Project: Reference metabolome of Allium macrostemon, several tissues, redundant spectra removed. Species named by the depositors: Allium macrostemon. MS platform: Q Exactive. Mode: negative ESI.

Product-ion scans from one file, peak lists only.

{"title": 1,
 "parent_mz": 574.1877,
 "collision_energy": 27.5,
 "msms": [[61.985,2],[61.988,11],[71.091,2],[78.959,100],[96.960,5],[96.970,5],[98.956,3],[99.926,13],[114.949,8],[115.921,14],[116.928,7],[140.012,2],[141.961,15],[150.981,2],[152.996,61],[171.006,2],[178.884,5],[179.892,23],[180.900,9],[192.006,2],[196.895,39],[197.897,2],[205.932,7],[235.918,6],[236.926,3],[277.217,41],[277.952,3],[431.219,4],[472.245,3],[474.262,6],[497.139,8],[514.142,7],[538.167,11],[556.177,8],[570.156,2],[574.188,32]]}

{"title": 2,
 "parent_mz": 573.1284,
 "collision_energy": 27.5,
 "msms": [[57.034,3],[59.014,5],[99.045,4],[99.926,13],[115.921,26],[116.929,100],[117.929,5],[125.025,2],[181.087,2],[184.918,2],[451.106,2],[487.127,4],[529.138,9],[573.128,24]]}

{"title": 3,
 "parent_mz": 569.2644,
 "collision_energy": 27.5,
 "msms": [[99.926,9],[116.929,100],[117.929,4]]}

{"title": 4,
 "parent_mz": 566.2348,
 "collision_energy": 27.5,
 "msms": [[56.077,2],[61.988,46],[62.964,2],[78.959,47],[96.970,5],[152.996,73],[171.007,20],[198.846,2],[227.033,4],[237.973,2],[245.043,100],[246.046,3],[253.217,56],[254.220,4],[337.309,2],[338.195,3],[481.257,94],[482.259,9],[566.235,20]]}

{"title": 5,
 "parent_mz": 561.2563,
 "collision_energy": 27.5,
 "msms": [[61.988,70],[78.959,8],[140.012,2],[214.049,3],[279.233,100],[280.236,7],[364.210,4],[476.278,26],[477.280,2],[561.256,18]]}

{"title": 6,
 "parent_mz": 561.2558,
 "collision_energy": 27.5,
 "msms": [[61.988,80],[69.980,2],[69.984,2],[78.959,25],[140.012,6],[152.996,4],[196.038,14],[214.049,2],[279.233,100],[280.237,8],[476.278,64],[477.282,5],[561.255,22]]}

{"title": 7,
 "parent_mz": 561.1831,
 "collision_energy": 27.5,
 "msms": [[57.034,3],[59.014,72],[61.988,22],[71.014,2],[109.066,3],[165.128,5],[209.118,100],[210.122,6],[227.129,2]]}

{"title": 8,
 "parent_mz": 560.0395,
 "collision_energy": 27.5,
 "msms": [[61.988,100]]}

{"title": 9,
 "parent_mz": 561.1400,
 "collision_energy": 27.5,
 "msms": [[61.988,8],[65.003,3],[78.959,3],[135.009,8],[141.034,8],[145.029,3],[147.045,2],[157.030,4],[161.024,9],[166.999,3],[169.029,9],[185.024,37],[187.004,4],[189.020,3],[197.025,6],[203.035,7],[213.019,29],[229.014,14],[241.014,22],[257.009,23],[285.004,100],[286.007,5],[303.014,9],[423.072,40],[424.076,3],[441.083,4]]}

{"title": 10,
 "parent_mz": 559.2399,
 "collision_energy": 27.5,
 "msms": [[61.988,83],[78.959,10],[140.012,2],[214.048,3],[277.217,100],[278.221,7],[362.195,5],[474.263,35],[559.240,21]]}

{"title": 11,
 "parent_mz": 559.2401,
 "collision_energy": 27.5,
 "msms": [[59.014,6],[61.988,100],[62.961,2],[78.959,32],[140.011,5],[152.995,4],[196.038,12],[214.049,3],[253.092,5],[263.201,33],[277.217,98],[278.220,7],[328.293,2],[374.117,2],[439.053,2],[474.263,74],[475.264,6],[559.238,20]]}

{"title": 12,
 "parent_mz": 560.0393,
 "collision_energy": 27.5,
 "msms": [[61.988,100]]}
